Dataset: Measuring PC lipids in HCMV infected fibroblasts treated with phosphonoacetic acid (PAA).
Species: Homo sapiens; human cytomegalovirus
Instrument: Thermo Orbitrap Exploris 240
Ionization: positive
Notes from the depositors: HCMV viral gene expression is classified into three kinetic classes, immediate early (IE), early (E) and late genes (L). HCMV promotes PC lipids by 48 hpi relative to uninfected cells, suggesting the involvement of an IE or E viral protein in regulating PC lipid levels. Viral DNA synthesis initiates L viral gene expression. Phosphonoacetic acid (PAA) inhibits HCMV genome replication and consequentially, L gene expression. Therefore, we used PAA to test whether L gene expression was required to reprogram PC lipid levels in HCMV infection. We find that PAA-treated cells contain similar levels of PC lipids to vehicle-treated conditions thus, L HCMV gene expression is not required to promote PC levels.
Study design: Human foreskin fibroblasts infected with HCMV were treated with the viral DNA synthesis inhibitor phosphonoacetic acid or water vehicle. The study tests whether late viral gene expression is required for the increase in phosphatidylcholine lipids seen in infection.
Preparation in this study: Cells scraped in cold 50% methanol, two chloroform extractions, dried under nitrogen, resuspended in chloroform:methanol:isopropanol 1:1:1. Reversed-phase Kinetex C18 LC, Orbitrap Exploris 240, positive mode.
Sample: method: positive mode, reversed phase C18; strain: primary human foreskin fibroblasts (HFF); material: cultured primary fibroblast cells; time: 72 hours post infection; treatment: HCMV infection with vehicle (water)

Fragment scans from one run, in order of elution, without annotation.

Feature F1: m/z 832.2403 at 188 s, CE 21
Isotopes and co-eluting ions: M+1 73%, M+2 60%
203.0854: 27
221.0844: 10
239.0945: 11
281.0512: 6
285.0096: 5
299.0619: 15
355.0695: 59
359.0286: 8
418.9970: 5
429.0850: 6
457.8288: 5
520.0944: 5
558.9633: 5
713.6187: 4
815.2164: 6
832.2390: 100

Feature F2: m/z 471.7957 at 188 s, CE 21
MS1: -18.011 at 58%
111.8784: 80
146.1762: 85
242.9078: 100
356.0993: 84

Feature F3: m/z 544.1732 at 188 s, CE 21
166.8750: 97
220.2768: 96
262.8197: 100
402.2326: 89
470.7840: 96

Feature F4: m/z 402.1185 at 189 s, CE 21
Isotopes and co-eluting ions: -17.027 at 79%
71.8831: 49
211.0721: 47
298.3535: 47
334.8911: 43
385.0917: 100

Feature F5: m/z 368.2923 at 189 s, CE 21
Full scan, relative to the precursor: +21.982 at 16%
53.9995: 16
80.9479: 25
203.0851: 100
230.0122: 17
234.1239: 15
264.9425: 16
275.2227: 16
292.2488: 16
310.7593: 17
313.6772: 17

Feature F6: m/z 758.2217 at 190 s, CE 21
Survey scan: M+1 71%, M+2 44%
110.0199: 2
149.0443: 10
221.0846: 5
225.0439: 4
238.2137: 2
239.0950: 8
255.7589: 2
281.0507: 16
295.1027: 2
299.0615: 25
341.0184: 7
355.0703: 13
359.0280: 14
401.1399: 2
415.0362: 15
429.0884: 14
476.2274: 2
503.1079: 9
758.2217: 100

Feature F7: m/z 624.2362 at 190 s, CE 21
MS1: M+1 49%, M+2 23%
66.0332: 20
190.7807: 20
221.0848: 37
239.0949: 39
249.1676: 21
285.1230: 21
295.1029: 45
324.7870: 20
548.6055: 23
624.2366: 100

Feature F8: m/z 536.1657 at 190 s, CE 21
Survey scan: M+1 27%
299.0618: 56
312.7218: 24
386.2950: 23
458.4550: 24
536.1665: 100

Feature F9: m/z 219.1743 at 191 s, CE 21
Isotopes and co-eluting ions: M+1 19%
121.9684: 4
185.0501: 4
219.1741: 100

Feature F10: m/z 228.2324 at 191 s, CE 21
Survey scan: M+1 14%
53.2627: 6
72.3757: 6
106.9391: 6
141.3885: 7
143.2910: 6
228.2322: 100

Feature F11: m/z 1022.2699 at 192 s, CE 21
169.1125: 10
189.0771: 12
193.0492: 23
195.8502: 10
352.1731: 11
385.0911: 17
429.1175: 18
616.0090: 11
1005.2440: 100
1022.2720: 49

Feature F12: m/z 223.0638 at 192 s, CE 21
135.8636: 5
149.0235: 16
202.0898: 7
207.0324: 8
223.0636: 100

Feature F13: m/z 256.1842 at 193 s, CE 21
88.0756: 7
194.0092: 13
203.0850: 10
256.1842: 100

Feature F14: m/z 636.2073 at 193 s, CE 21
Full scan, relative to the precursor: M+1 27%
80.9478: 23
110.0049: 22
124.8482: 18
158.1559: 21
203.0849: 100
264.9265: 19
412.9745: 22
619.1797: 39
636.2067: 37

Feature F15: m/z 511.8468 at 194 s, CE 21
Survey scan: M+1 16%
87.1222: 100
128.9345: 85
165.0357: 85
379.6659: 85
439.5301: 92

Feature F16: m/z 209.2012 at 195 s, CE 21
56.0163: 2
66.9652: 2
67.0159: 2
122.9370: 2
143.1479: 2
149.0232: 4
203.0850: 11
209.2013: 100

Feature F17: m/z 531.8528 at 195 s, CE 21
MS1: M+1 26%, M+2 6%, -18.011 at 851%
244.9394: 52
266.2069: 56
269.8004: 58
290.7581: 53
326.7238: 56
342.0378: 52
357.8965: 53
403.2343: 60
498.1380: 57
515.3578: 100

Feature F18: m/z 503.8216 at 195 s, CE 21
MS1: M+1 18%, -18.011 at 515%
53.9798: 18
121.0166: 16
160.0294: 20
203.0851: 100
349.4332: 17

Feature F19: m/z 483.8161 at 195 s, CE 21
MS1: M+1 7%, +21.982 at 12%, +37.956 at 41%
53.0823: 17
70.9834: 15
105.0882: 16
112.1510: 15
149.1862: 15
155.0364: 18
183.0211: 15
203.0858: 100
349.1294: 15
361.7968: 17
406.7932: 19

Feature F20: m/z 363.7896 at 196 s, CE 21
56.0062: 72
133.0984: 76
318.7934: 100
344.4076: 68

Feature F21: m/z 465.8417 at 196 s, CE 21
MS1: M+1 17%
74.0964: 26
86.9337: 16
203.0855: 100
316.7970: 23
333.3836: 15
361.7942: 16
406.7919: 67
424.8014: 23

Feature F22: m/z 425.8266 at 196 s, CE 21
135.1553: 28
318.7912: 88
363.7893: 100

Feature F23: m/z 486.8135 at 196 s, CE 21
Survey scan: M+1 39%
52.0031: 33
88.1121: 100
123.8830: 29
150.0320: 29
362.1235: 31
375.9332: 35
409.7903: 35
471.7914: 35

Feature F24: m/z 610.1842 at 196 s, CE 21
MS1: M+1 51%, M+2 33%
74.0536: 8
88.0743: 7
112.9552: 7
118.9145: 6
133.8641: 8
156.8882: 7
199.8770: 7
227.2638: 9
236.0110: 7
281.0499: 10
285.0093: 11
299.0615: 13
310.0956: 7
355.0699: 59
471.3209: 8
587.1437: 7
601.3625: 8
610.1840: 100

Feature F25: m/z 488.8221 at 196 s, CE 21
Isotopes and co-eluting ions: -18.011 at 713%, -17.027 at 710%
59.2569: 82
70.2863: 98
75.4853: 83
78.2971: 98
82.0192: 100
149.5899: 84
187.3919: 90
205.1891: 81
216.4105: 83
298.2668: 82
312.5284: 98

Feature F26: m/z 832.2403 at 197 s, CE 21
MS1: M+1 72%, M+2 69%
197.1449: 5
221.0848: 17
239.0946: 11
239.2706: 6
281.0516: 8
299.0617: 12
355.0695: 67
356.0689: 7
359.0273: 13
415.0359: 10
479.3120: 5
820.6448: 6
832.2388: 100

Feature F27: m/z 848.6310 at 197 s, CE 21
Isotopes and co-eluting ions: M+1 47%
100.1256: 11
109.9077: 11
117.0911: 16
119.8846: 12
578.2111: 13
732.6982: 15
848.6285: 100

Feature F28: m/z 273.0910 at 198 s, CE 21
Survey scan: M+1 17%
197.0221: 2
273.0909: 100

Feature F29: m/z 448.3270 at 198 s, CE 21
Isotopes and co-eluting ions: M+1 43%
88.1121: 100
91.9233: 71
92.0017: 59
95.8717: 62
257.9037: 67

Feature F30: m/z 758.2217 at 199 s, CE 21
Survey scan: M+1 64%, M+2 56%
119.0195: 2
125.9440: 2
149.0449: 7
167.0554: 6
211.2598: 2
221.0842: 5
225.0430: 5
239.0945: 9
281.0509: 12
285.0099: 3
299.0616: 35
341.0174: 5
344.9763: 3
355.0698: 15
359.0286: 19
403.3323: 3
415.0374: 18
429.0880: 14
489.2584: 3
503.1079: 14
629.4117: 3
758.2206: 100

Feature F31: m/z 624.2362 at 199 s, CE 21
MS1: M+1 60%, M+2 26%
81.0040: 24
181.8109: 21
221.0847: 48
239.0948: 43
264.2447: 29
290.9276: 24
295.1040: 59
339.2422: 27
497.3816: 29
607.2057: 34
624.2349: 100

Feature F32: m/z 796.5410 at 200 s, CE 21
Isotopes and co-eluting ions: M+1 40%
89.0596: 14
123.8689: 14
133.0861: 15
138.9462: 14
147.0349: 13
443.7427: 14
444.1307: 13
618.7009: 15
789.2619: 15
796.5413: 100

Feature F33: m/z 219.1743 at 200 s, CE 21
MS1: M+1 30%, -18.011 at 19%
97.8732: 4
115.0570: 4
127.9649: 5
177.0914: 5
203.0849: 27
219.1742: 100

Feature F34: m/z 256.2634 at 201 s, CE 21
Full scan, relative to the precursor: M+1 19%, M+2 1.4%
88.0757: 1
194.0095: 2
256.2633: 100

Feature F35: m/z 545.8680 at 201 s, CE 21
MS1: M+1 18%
59.0750: 100
69.9128: 77
104.1363: 86
166.0222: 82
270.3254: 97
273.3412: 84
330.1758: 99
428.7396: 99
459.7352: 99

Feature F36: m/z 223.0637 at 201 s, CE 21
53.9886: 6
80.9761: 6
89.0809: 5
109.0020: 6
148.8433: 5
149.0235: 21
207.0325: 6
223.0636: 100

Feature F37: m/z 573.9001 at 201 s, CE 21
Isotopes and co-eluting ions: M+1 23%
203.0851: 100
235.9820: 14
445.0702: 14

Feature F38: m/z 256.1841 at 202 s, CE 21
194.0094: 12
256.1843: 100

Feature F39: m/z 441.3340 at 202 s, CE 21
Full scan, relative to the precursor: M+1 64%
95.0579: 9
107.1208: 9
125.9769: 10
140.1637: 10
232.2889: 10
242.0020: 13
319.7938: 16
344.1741: 9
364.7917: 18
364.8784: 10
409.7895: 19
441.3335: 100

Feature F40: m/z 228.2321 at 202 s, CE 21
50.9484: 4
54.9958: 4
55.0011: 4
100.8617: 5
117.1370: 4
192.9456: 5
213.0988: 4
228.2321: 100
